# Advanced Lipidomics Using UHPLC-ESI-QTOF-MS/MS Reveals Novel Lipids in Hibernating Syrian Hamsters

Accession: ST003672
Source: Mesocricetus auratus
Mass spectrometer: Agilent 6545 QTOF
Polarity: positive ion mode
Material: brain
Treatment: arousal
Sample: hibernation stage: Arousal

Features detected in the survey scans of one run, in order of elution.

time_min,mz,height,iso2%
1.47,341.263,2.8e3,-
1.50,288.254,2.5e3,-
1.50,323.212,2.3e3,-
1.50,381.265,2.2e3,-
1.50,142.948,1.0e3,-
1.50,324.228,8.6e2,-
1.50,346.307,6.0e2,-
1.50,310.234,5.9e2,-
1.52,275.258,1.5e3,-
1.52,471.322,1.3e3,-
1.52,399.316,1.3e3,-
1.52,313.145,5.4e2,-
1.54,178.123,1.6e3,-
1.54,251.186,6.1e2,-
1.54,171.155,5.2e2,-
1.55,256.300,1.8e3,-
1.55,114.110,7.5e2,-
1.57,336.311,2.1e3,-
1.57,319.284,1.5e3,-
1.57,515.349,1.5e3,-
1.57,325.228,7.5e2,-
1.57,234.918,5.4e2,-
1.59,556.442,3.6e3,-
1.59,380.337,2.5e3,-
1.59,460.294,1.9e3,-
1.59,279.159,1.8e3,-
1.59,504.320,1.2e3,-
1.59,559.374,9.6e2,-
1.59,509.415,8.6e2,-
1.60,398.312,4.0e3,-
1.60,454.347,2.3e3,-
1.60,425.366,9.4e2,-
1.60,301.221,6.4e2,-
1.60,238.144,6.1e2,-
1.62,254.139,1.2e3,-
1.62,331.216,7.0e2,-
1.64,114.092,3.8e3,-
1.64,297.082,2.1e3,-
1.64,316.284,5.4e2,-
1.65,223.064,1.8e3,-
1.65,326.982,6.7e2,-
1.65,636.229,6.2e2,-
1.65,273.229,5.2e2,-
1.65,476.359,5.2e2,-
1.67,592.264,2.2e3,-
1.67,236.128,1.8e3,-
1.67,374.326,1.7e3,-
1.67,614.245,1.2e3,-
1.69,442.360,1.1e3,-
1.69,603.293,1.0e3,-
1.69,532.384,9.2e2,-
1.70,357.300,1.3e3,-
1.70,273.185,1.0e3,-
1.70,415.320,6.3e2,-
1.70,484.384,5.6e2,-
1.72,488.357,1.7e3,-
1.72,546.282,1.2e3,-
1.72,539.277,1.1e3,-
1.72,397.292,7.7e2,-
1.72,440.358,6.8e2,-
1.72,251.183,5.7e2,-
1.74,371.327,3.2e3,-
1.74,274.275,1.1e3,-
1.74,339.289,5.2e2,-
1.75,355.284,4.1e3,-
1.75,395.277,1.8e3,-
1.75,373.295,1.4e3,-
1.75,230.248,1.3e3,-
1.75,411.302,7.4e2,-
1.75,333.335,6.9e2,-
1.75,281.247,6.3e2,-
1.75,158.997,5.8e2,-
1.77,444.332,2.6e3,-
1.77,228.179,1.7e3,-
1.77,396.332,1.0e3,-
1.77,441.789,8.8e2,-
1.77,196.180,6.6e2,-
1.79,252.123,9.6e2,-
1.79,141.113,5.6e2,-
1.80,370.332,1.2e3,-
1.80,379.405,1.2e3,-
1.80,468.308,1.1e3,-
1.80,416.338,6.4e2,-
1.80,215.176,5.9e2,-
1.80,441.332,5.5e2,-
1.82,398.313,4.8e3,-
1.82,400.304,2.4e3,-
1.82,135.044,1.0e3,-
1.82,335.279,7.6e2,-
1.82,258.279,6.4e2,-
1.84,400.344,7.2e2,-
1.85,429.386,1.8e3,-
1.85,356.280,1.8e3,-
1.85,400.341,7.7e2,-
1.85,385.302,6.4e2,-
1.85,518.323,5.9e2,-
1.87,291.253,1.9e3,-
1.87,308.281,1.2e3,-
1.87,329.160,8.9e2,-
1.87,228.900,6.7e2,-
1.89,288.290,3.8e3,-
1.89,403.233,2.4e3,-
1.89,722.507,1.0e3,-
1.89,208.133,9.2e2,-
1.90,186.912,2.0e3,-
1.90,312.253,6.0e2,-
1.90,392.314,6.0e2,-
1.92,298.274,1.1e3,-
1.92,340.321,7.7e2,-
1.92,268.915,7.2e2,-
1.92,251.186,6.8e2,-
1.94,164.930,2.7e3,-
1.94,678.478,6.7e2,-
1.95,372.347,1.4e3,-
1.95,206.916,8.9e2,-
1.95,129.110,7.6e2,-
1.97,350.326,7.3e2,-
1.97,634.451,6.4e2,-
1.99,329.316,2.6e3,-
1.99,384.357,8.7e2,-
1.99,211.143,7.8e2,-
1.99,344.280,7.7e2,-
1.99,516.307,6.4e2,-
2.02,395.277,1.9e3,-
2.02,390.321,1.6e3,-
2.02,373.295,1.3e3,-
2.02,590.425,1.2e3,-
2.02,149.100,9.4e2,-
2.02,210.196,5.6e2,-
2.02,411.321,5.5e2,-
2.04,397.293,6.8e2,-
2.05,452.277,2.5e3,-
2.05,143.125,8.3e2,-
2.05,555.292,6.0e2,-
2.05,474.259,5.6e2,-
2.05,498.400,5.4e2,-
2.07,520.338,3.0e3,-
2.07,382.342,6.4e2,-
2.09,546.400,1.1e3,-
2.09,350.337,1.0e3,-
2.09,498.283,7.7e2,-
2.10,590.321,2.0e3,-
2.10,456.286,1.2e3,-
2.10,398.232,1.0e3,-
2.10,382.281,6.3e2,-
2.12,524.276,2.2e3,-
2.12,546.257,1.2e3,-
2.12,327.254,6.3e2,-
2.12,180.978,5.4e2,-
2.14,258.181,1.1e3,-
2.14,407.302,7.6e2,-
2.15,332.964,3.0e3,-
2.15,502.375,1.0e3,-
2.15,140.002,8.4e2,-
2.15,334.960,7.0e2,-
2.17,566.322,2.7e3,-
2.17,602.393,1.3e3,-
2.17,316.285,8.1e2,-
2.17,478.292,7.5e2,-
2.17,262.981,6.9e2,-
2.17,106.086,5.5e2,-
2.17,225.195,5.4e2,-
2.19,652.259,1.5e3,-
2.19,758.204,1.3e3,-
2.19,286.232,1.0e3,-
2.19,612.245,9.7e2,-
2.19,732.546,9.5e2,-
2.19,690.217,9.1e2,-
2.19,482.323,8.7e2,-
2.19,458.347,8.7e2,-
2.19,366.335,8.0e2,-
2.19,584.346,6.2e2,-
2.19,374.334,5.4e2,-
2.20,272.295,4.1e3,-
2.20,499.352,7.1e2,-
2.20,410.373,5.9e2,-
2.20,592.239,5.6e2,-
2.22,368.316,2.0e3,-
2.22,318.300,1.1e3,-
2.24,399.317,1.3e3,-
2.24,688.519,1.2e3,-
2.24,542.321,6.6e2,-
2.25,414.319,7.0e2,-
2.27,628.259,1.4e3,-
2.27,734.204,1.0e3,-
2.27,543.378,8.4e2,-
2.27,666.215,7.4e2,-
2.27,305.268,6.6e2,-
2.29,644.494,1.9e3,-
2.29,371.364,6.8e2,-
2.29,347.315,6.7e2,-
2.29,435.266,5.7e2,-
2.30,371.101,4.3e3,20
2.30,463.131,4.1e3,35
2.30,297.082,3.6e3,19
2.30,445.120,3.5e3,27
2.30,149.045,1.7e3,-
2.30,167.056,1.3e3,-
2.30,521.183,9.1e2,-
2.30,480.157,7.1e2,-
